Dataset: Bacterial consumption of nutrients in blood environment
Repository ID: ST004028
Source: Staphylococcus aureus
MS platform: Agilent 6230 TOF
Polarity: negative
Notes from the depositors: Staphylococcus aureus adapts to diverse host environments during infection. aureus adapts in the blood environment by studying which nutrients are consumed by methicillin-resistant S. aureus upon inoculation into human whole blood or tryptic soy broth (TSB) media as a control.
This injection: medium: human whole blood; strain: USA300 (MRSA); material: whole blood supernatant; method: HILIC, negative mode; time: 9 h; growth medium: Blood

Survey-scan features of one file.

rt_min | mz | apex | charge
0.70 | 271.983 | 9.1e4 | -
0.70 | 723.533 | 3.3e4 | 1
0.72 | 452.059 | 1.6e5 | 1
0.72 | 307.049 | 6.8e4 | 1
0.72 | 887.491 | 4.1e4 | 1
0.74 | 504.172 | 5.8e5 | 1
0.74 | 203.000 | 5.3e5 | 1
0.74 | 397.002 | 2.3e5 | 1
0.74 | 245.047 | 2.0e5 | 1
0.74 | 490.156 | 1.5e5 | 1
0.74 | 362.966 | 1.4e5 | 1
0.74 | 199.005 | 1.3e5 | 1
0.74 | 244.906 | 1.2e5 | 1
0.74 | 204.984 | 1.1e5 | 1
0.74 | 647.340 | 8.9e4 | 1
0.74 | 220.942 | 8.4e4 | -
0.74 | 520.167 | 7.9e4 | 1
0.74 | 217.014 | 6.6e4 | -
0.74 | 213.013 | 6.2e4 | -
0.74 | 222.940 | 5.3e4 | -
0.74 | 412.979 | 4.5e4 | 1
0.74 | 273.006 | 4.2e4 | -
0.74 | 215.003 | 4.1e4 | 1
0.74 | 248.901 | 3.7e4 | -
0.75 | 187.005 | 1.6e7 | 1
0.75 | 172.990 | 1.4e6 | 1
0.75 | 1108.008 | 4.4e5 | 1
0.75 | 212.001 | 3.7e5 | -
0.75 | 375.020 | 1.5e5 | 1
0.75 | 392.046 | 1.3e5 | 1
0.75 | 369.171 | 6.7e4 | 1
0.75 | 367.157 | 5.6e4 | 1
0.75 | 421.998 | 5.4e4 | 1
0.75 | 400.013 | 4.9e4 | -
0.75 | 265.146 | 4.2e4 | 1
0.75 | 455.245 | 4.0e4 | 1
0.75 | 266.962 | 4.0e4 | -
0.75 | 107.049 | 3.9e4 | -
0.75 | 498.096 | 3.7e4 | 1
0.75 | 382.987 | 3.5e4 | 1
0.77 | 230.012 | 1.2e5 | -
0.77 | 512.267 | 8.8e4 | 1
0.77 | 510.252 | 4.3e4 | 1
0.77 | 1093.992 | 3.8e4 | 1
0.77 | 529.167 | 3.7e4 | 1
0.79 | 178.841 | 1.2e5 | 1
0.79 | 498.005 | 4.3e4 | -
0.79 | 496.008 | 3.6e4 | 1
0.82 | 124.923 | 2.1e5 | -
0.84 | 80.916 | 7.6e5 | -
0.84 | 126.921 | 2.2e5 | -
0.84 | 999.920 | 7.3e4 | 1
0.84 | 254.879 | 6.7e4 | -
0.84 | 473.281 | 5.4e4 | 1
0.84 | 539.252 | 3.9e4 | 1
0.85 | 398.081 | 1.9e5 | 1
0.85 | 396.083 | 1.8e5 | -
0.85 | 243.754 | 6.0e4 | -
0.85 | 485.281 | 5.7e4 | 1
0.85 | 288.914 | 4.1e4 | 1
0.87 | 229.046 | 4.2e4 | -
0.87 | 222.940 | 3.7e4 | -
0.89 | 188.999 | 6.4e5 | 1
0.89 | 397.077 | 4.4e4 | -
0.89 | 244.958 | 4.3e4 | -
0.95 | 361.021 | 8.2e4 | -
0.95 | 783.505 | 7.1e4 | 1
0.95 | 781.490 | 6.1e4 | 1
0.95 | 727.442 | 5.2e4 | 1
0.95 | 315.127 | 4.8e4 | -
0.97 | 595.491 | 4.4e5 | 1
0.97 | 593.475 | 3.9e5 | 1
0.97 | 539.428 | 2.7e5 | 1
0.97 | 675.412 | 2.6e5 | 1
0.97 | 673.400 | 1.7e5 | 1
0.97 | 591.458 | 1.5e5 | 1
0.97 | 527.265 | 9.7e4 | 1
0.97 | 573.447 | 9.7e4 | -
0.97 | 631.451 | 8.9e4 | 1
0.97 | 655.388 | 8.9e4 | 1
0.97 | 567.457 | 8.8e4 | 1
0.97 | 529.274 | 8.3e4 | 1
0.97 | 671.385 | 7.8e4 | 1
0.97 | 529.355 | 7.4e4 | 1
0.97 | 657.398 | 7.4e4 | 1
0.97 | 557.429 | 7.1e4 | 1
0.97 | 573.306 | 7.0e4 | 1
0.97 | 445.328 | 6.9e4 | -
0.97 | 527.339 | 6.9e4 | 1
0.97 | 525.257 | 6.5e4 | 1
0.97 | 599.326 | 6.4e4 | 1
0.97 | 601.340 | 6.2e4 | 1
0.97 | 575.319 | 6.1e4 | -
0.97 | 531.371 | 6.1e4 | -
0.97 | 653.387 | 6.1e4 | 1
0.97 | 649.390 | 5.3e4 | 1
0.97 | 237.984 | 5.0e4 | -
0.97 | 576.447 | 4.9e4 | -
0.97 | 597.321 | 4.7e4 | -
0.97 | 533.379 | 4.7e4 | -
0.97 | 565.433 | 4.7e4 | -
0.97 | 495.395 | 4.5e4 | -
0.97 | 589.443 | 4.2e4 | -
0.97 | 439.337 | 3.9e4 | -
0.97 | 559.393 | 3.9e4 | -
0.97 | 645.372 | 3.8e4 | -
0.97 | 651.401 | 3.6e4 | 1
0.97 | 569.470 | 3.5e4 | -
0.97 | 547.424 | 3.5e4 | -
0.97 | 504.346 | 3.4e4 | -
0.97 | 545.410 | 3.3e4 | -
0.97 | 669.380 | 3.3e4 | -
0.99 | 537.412 | 1.9e5 | 1
0.99 | 619.351 | 1.7e5 | 1
0.99 | 302.012 | 1.3e5 | 1
0.99 | 545.280 | 1.1e5 | 1
0.99 | 465.354 | 1.1e5 | -
0.99 | 547.294 | 1.1e5 | 1
0.99 | 463.341 | 1.0e5 | 1
0.99 | 617.339 | 9.7e4 | 1
0.99 | 499.321 | 8.2e4 | 1
0.99 | 467.367 | 7.6e4 | -
0.99 | 577.479 | 7.6e4 | -
0.99 | 563.289 | 7.0e4 | 1
0.99 | 461.333 | 7.0e4 | -
0.99 | 543.274 | 7.0e4 | 1
0.99 | 401.240 | 6.4e4 | -
0.99 | 162.837 | 6.3e4 | -
0.99 | 254.980 | 6.1e4 | -
0.99 | 591.322 | 5.8e4 | 1
0.99 | 561.279 | 5.6e4 | -
0.99 | 256.876 | 5.6e4 | -
0.99 | 571.308 | 5.4e4 | -
0.99 | 555.381 | 5.3e4 | -
0.99 | 637.382 | 5.1e4 | 1
0.99 | 427.257 | 5.1e4 | -
0.99 | 531.284 | 4.9e4 | -
0.99 | 565.298 | 4.9e4 | 1
0.99 | 659.409 | 4.7e4 | 1
0.99 | 603.347 | 4.7e4 | -
0.99 | 611.443 | 4.6e4 | -
0.99 | 549.444 | 4.5e4 | -
0.99 | 589.306 | 4.4e4 | -
0.99 | 155.010 | 4.2e4 | -
0.99 | 437.326 | 3.8e4 | -
0.99 | 615.454 | 3.6e4 | -
0.99 | 615.329 | 3.5e4 | -
0.99 | 471.305 | 3.4e4 | -
0.99 | 471.207 | 3.4e4 | -
0.99 | 429.263 | 3.3e4 | -
0.99 | 212.927 | 3.2e4 | -
1.00 | 173.007 | 7.8e6 | 1
1.00 | 129.018 | 5.8e5 | 1
1.00 | 85.029 | 2.9e5 | -
1.00 | 355.203 | 2.1e5 | -
1.00 | 115.001 | 1.7e5 | -
1.00 | 277.142 | 1.6e5 | -
1.00 | 473.287 | 1.5e5 | -
1.00 | 307.201 | 8.3e4 | -
1.00 | 160.840 | 6.7e4 | -
1.00 | 401.153 | 6.5e4 | -
1.00 | 399.150 | 6.4e4 | -
1.00 | 335.230 | 5.3e4 | -
1.00 | 495.307 | 4.9e4 | -
1.00 | 204.789 | 3.4e4 | -
1.02 | 329.151 | 1.3e6 | 1
1.02 | 373.101 | 5.8e5 | 1
1.02 | 161.984 | 3.1e5 | 1
1.02 | 293.174 | 1.6e5 | -
1.02 | 218.965 | 1.6e5 | -
1.02 | 275.035 | 1.5e5 | -
1.02 | 269.137 | 9.2e4 | -
1.02 | 174.837 | 7.7e4 | -
1.02 | 153.017 | 7.2e4 | -
1.02 | 206.787 | 5.4e4 | -
1.02 | 220.962 | 5.3e4 | -
1.02 | 176.827 | 4.4e4 | -
1.04 | 507.227 | 9.1e4 | -
1.04 | 276.034 | 4.2e4 | -
1.05 | 178.898 | 1.9e5 | -
1.05 | 176.900 | 1.9e5 | -
1.05 | 982.989 | 1.7e5 | -
1.05 | 228.987 | 8.4e4 | -
1.05 | 183.041 | 7.2e4 | -
1.05 | 175.981 | 6.3e4 | -
1.05 | 246.041 | 5.5e4 | -
1.05 | 409.154 | 5.5e4 | -
1.07 | 165.053 | 8.3e5 | 1
1.07 | 78.918 | 8.2e5 | -
1.07 | 201.031 | 7.1e5 | -
1.07 | 203.029 | 2.8e5 | -
1.07 | 244.981 | 2.4e5 | -
1.07 | 246.980 | 2.4e5 | -
1.07 | 263.036 | 1.2e5 | -
1.07 | 241.756 | 9.7e4 | -
1.07 | 289.995 | 8.0e4 | -
1.07 | 204.061 | 6.6e4 | -
1.07 | 258.096 | 6.4e4 | -
1.07 | 324.011 | 6.2e4 | -
1.07 | 365.208 | 6.2e4 | -
1.07 | 481.313 | 5.8e4 | -
1.07 | 239.759 | 5.2e4 | -
1.07 | 285.991 | 5.1e4 | -
1.07 | 291.993 | 4.0e4 | -
1.07 | 242.033 | 3.6e4 | -
1.09 | 262.974 | 1.0e5 | -
1.09 | 229.053 | 9.1e4 | -
1.09 | 212.994 | 7.5e4 | -
1.09 | 222.765 | 6.9e4 | -
1.09 | 483.330 | 5.9e4 | -
1.09 | 224.762 | 5.4e4 | -
1.09 | 501.326 | 4.5e4 | -
1.09 | 503.336 | 4.5e4 | -
1.09 | 280.058 | 4.3e4 | -
1.09 | 575.460 | 4.0e4 | 1
1.09 | 463.337 | 4.0e4 | -
1.09 | 499.313 | 3.3e4 | -
1.10 | 315.119 | 1.1e6 | 1
1.10 | 131.070 | 1.0e6 | 1
1.10 | 167.047 | 9.8e5 | -
1.10 | 397.043 | 5.6e5 | -
1.10 | 395.045 | 5.5e5 | -
1.10 | 169.043 | 3.7e5 | 1
1.10 | 145.014 | 2.6e5 | -
1.10 | 184.941 | 1.3e5 | -
1.10 | 186.941 | 1.0e5 | -
1.10 | 214.026 | 6.4e4 | -
1.10 | 266.072 | 3.9e4 | -
1.10 | 157.010 | 3.5e4 | -
1.10 | 274.070 | 3.2e4 | -
1.12 | 103.003 | 9.3e5 | 1
1.12 | 117.018 | 6.3e5 | 1
1.12 | 117.051 | 5.2e5 | -
1.12 | 140.994 | 4.5e5 | 1
1.12 | 181.049 | 3.4e5 | -
1.12 | 153.030 | 3.2e5 | 1
1.12 | 87.008 | 2.8e5 | -
1.12 | 59.014 | 1.9e5 | -
1.12 | 163.039 | 8.6e4 | -
1.12 | 182.928 | 5.9e4 | -
1.12 | 196.946 | 5.1e4 | -
1.12 | 288.107 | 4.0e4 | -
1.12 | 179.034 | 3.7e4 | -
1.12 | 383.220 | 3.4e4 | -
1.14 | 161.044 | 5.0e5 | -
1.14 | 178.815 | 9.5e4 | -
1.14 | 111.007 | 9.4e4 | -
1.14 | 238.084 | 6.9e4 | -
1.14 | 266.739 | 6.7e4 | -
1.14 | 286.959 | 6.6e4 | -
1.14 | 268.737 | 6.3e4 | -
1.14 | 176.822 | 5.8e4 | -
1.14 | 429.072 | 5.1e4 | -
1.14 | 180.814 | 4.9e4 | -
1.14 | 221.032 | 3.9e4 | -
1.15 | 147.029 | 9.2e5 | 1
1.15 | 133.010 | 1.8e5 | -
1.15 | 405.028 | 1.4e5 | -
1.15 | 320.062 | 5.2e4 | -
1.15 | 448.306 | 4.8e4 | -
1.17 | 347.145 | 1.1e5 | -
1.17 | 208.071 | 4.1e4 | -
1.17 | 170.948 | 3.8e4 | -
1.19 | 124.999 | 3.1e6 | 1
1.19 | 89.023 | 3.0e6 | 1
1.19 | 200.096 | 2.6e5 | -
1.19 | 202.092 | 1.8e5 | -
1.19 | 416.131 | 1.4e5 | 1
1.19 | 92.927 | 7.2e4 | -
1.19 | 94.924 | 5.3e4 | -
1.19 | 70.945 | 5.0e4 | -
1.19 | 190.052 | 4.0e4 | -
1.19 | 72.942 | 3.7e4 | -
1.20 | 955.972 | 1.3e6 | 1
1.20 | 197.806 | 1.0e6 | -
1.20 | 195.809 | 8.3e5 | -
1.20 | 199.803 | 5.4e5 | -
1.20 | 201.800 | 1.2e5 | -
1.20 | 189.040 | 9.1e4 | -
1.20 | 185.041 | 8.6e4 | -
1.20 | 193.813 | 4.7e4 | -
1.20 | 299.081 | 4.7e4 | -
1.22 | 187.040 | 1.1e6 | -
1.22 | 186.044 | 3.0e5 | -
1.22 | 211.000 | 2.9e5 | -
1.22 | 133.048 | 2.1e5 | 1
1.22 | 188.049 | 1.4e5 | -
1.22 | 183.041 | 1.4e5 | -
1.22 | 228.988 | 1.1e5 | -
1.22 | 213.002 | 1.1e5 | -
1.22 | 331.044 | 7.3e4 | -
1.24 | 175.025 | 7.4e5 | 1
1.24 | 119.034 | 4.2e5 | 1
1.24 | 155.011 | 2.0e5 | 1
1.24 | 229.085 | 1.0e5 | -
1.24 | 202.038 | 5.7e4 | -
1.24 | 199.968 | 4.3e4 | -
1.24 | 351.068 | 3.7e4 | -
1.24 | 256.074 | 3.7e4 | -
1.24 | 353.075 | 3.4e4 | -
1.24 | 130.047 | 3.4e4 | -
1.25 | 105.018 | 3.0e5 | -
1.25 | 216.052 | 6.5e4 | -
1.25 | 401.075 | 6.3e4 | 1
1.25 | 223.045 | 3.4e4 | -
1.27 | 144.922 | 1.7e5 | 1
1.27 | 205.034 | 7.0e4 | -
1.30 | 191.018 | 9.5e6 | 1
1.30 | 134.892 | 5.0e5 | -
1.30 | 405.028 | 1.1e5 | -
1.30 | 347.142 | 6.5e4 | -
1.32 | 289.038 | 7.9e4 | -
1.32 | 448.305 | 5.1e4 | 1
1.34 | 187.040 | 3.2e6 | 1
1.34 | 89.024 | 1.9e6 | 1
1.34 | 125.000 | 1.8e6 | 1
1.34 | 186.044 | 7.6e5 | -
1.34 | 149.010 | 3.7e5 | -
1.34 | 232.051 | 3.5e4 | -
1.35 | 177.038 | 2.1e5 | 1
1.35 | 443.177 | 4.6e4 | 1
1.35 | 313.076 | 4.6e4 | -
1.37 | 128.034 | 2.8e6 | -
1.37 | 164.010 | 2.4e6 | -
1.37 | 257.076 | 1.2e6 | 1
1.37 | 135.028 | 8.6e5 | 1
1.37 | 166.008 | 8.1e5 | -
1.37 | 376.162 | 2.1e5 | -
1.37 | 277.093 | 2.0e5 | -
1.37 | 370.159 | 1.8e5 | -
1.37 | 174.038 | 1.8e5 | -
1.37 | 190.019 | 1.3e5 | -
1.37 | 160.059 | 1.1e5 | -
1.37 | 242.028 | 9.4e4 | -
1.37 | 320.063 | 6.8e4 | -
1.37 | 196.037 | 6.3e4 | -
1.37 | 185.993 | 5.9e4 | -
1.37 | 241.116 | 5.7e4 | -
1.37 | 288.875 | 4.6e4 | -
1.37 | 390.176 | 4.3e4 | -
1.37 | 144.031 | 4.1e4 | -
1.37 | 290.872 | 4.1e4 | -
1.37 | 499.205 | 4.0e4 | -
1.37 | 271.067 | 3.5e4 | -
1.39 | 197.806 | 1.3e6 | -
1.39 | 195.809 | 9.7e5 | -
1.39 | 199.803 | 6.4e5 | 1
1.39 | 263.079 | 4.1e5 | -
1.39 | 178.839 | 2.2e5 | -
1.39 | 149.041 | 2.1e5 | -
1.39 | 356.145 | 2.0e5 | -
1.39 | 176.839 | 1.7e5 | -
1.39 | 146.044 | 1.6e5 | -
1.39 | 265.076 | 1.6e5 | -
1.39 | 174.837 | 1.3e5 | 1
1.39 | 362.146 | 1.1e5 | -
1.39 | 153.867 | 1.0e5 | -
1.39 | 180.837 | 9.7e4 | -
1.39 | 182.022 | 9.5e4 | -
1.39 | 222.789 | 8.3e4 | -
1.39 | 264.078 | 7.7e4 | -
1.39 | 319.060 | 7.6e4 | -
1.39 | 155.864 | 7.2e4 | 1
1.39 | 455.211 | 6.6e4 | -
1.39 | 213.004 | 6.5e4 | -
1.39 | 224.788 | 6.1e4 | -
1.39 | 193.813 | 5.9e4 | -
1.39 | 388.121 | 4.7e4 | -
1.39 | 220.790 | 3.6e4 | -
1.39 | 198.806 | 3.5e4 | -
1.40 | 80.974 | 1.0e7 | 1
1.40 | 179.054 | 3.3e5 | -
1.40 | 200.096 | 2.8e5 | 1
1.40 | 348.132 | 1.2e5 | -
1.40 | 243.060 | 1.2e5 | -
1.40 | 133.046 | 1.1e5 | -
1.40 | 92.927 | 8.0e4 | -
1.40 | 162.837 | 7.3e4 | -
1.40 | 160.840 | 7.0e4 | -
1.40 | 70.945 | 6.1e4 | -
1.40 | 94.924 | 5.6e4 | -
1.40 | 296.064 | 5.6e4 | -
1.40 | 72.942 | 4.4e4 | -
1.40 | 204.088 | 4.3e4 | -
1.40 | 195.045 | 3.3e4 | -
1.42 | 132.867 | 5.2e5 | -
1.42 | 136.860 | 2.3e5 | -
1.42 | 169.832 | 7.5e4 | -
1.42 | 167.835 | 4.7e4 | -
1.45 | 170.831 | 3.3e6 | -
1.45 | 172.829 | 2.7e6 | -
1.45 | 168.835 | 2.1e6 | -
1.45 | 174.827 | 1.3e6 | -
1.45 | 173.830 | 2.0e5 | -
1.45 | 171.832 | 2.0e5 | -
1.45 | 359.048 | 1.5e5 | -
1.45 | 232.831 | 1.0e5 | -
1.45 | 230.834 | 7.8e4 | -
1.45 | 234.829 | 7.1e4 | -
1.45 | 175.828 | 6.3e4 | -
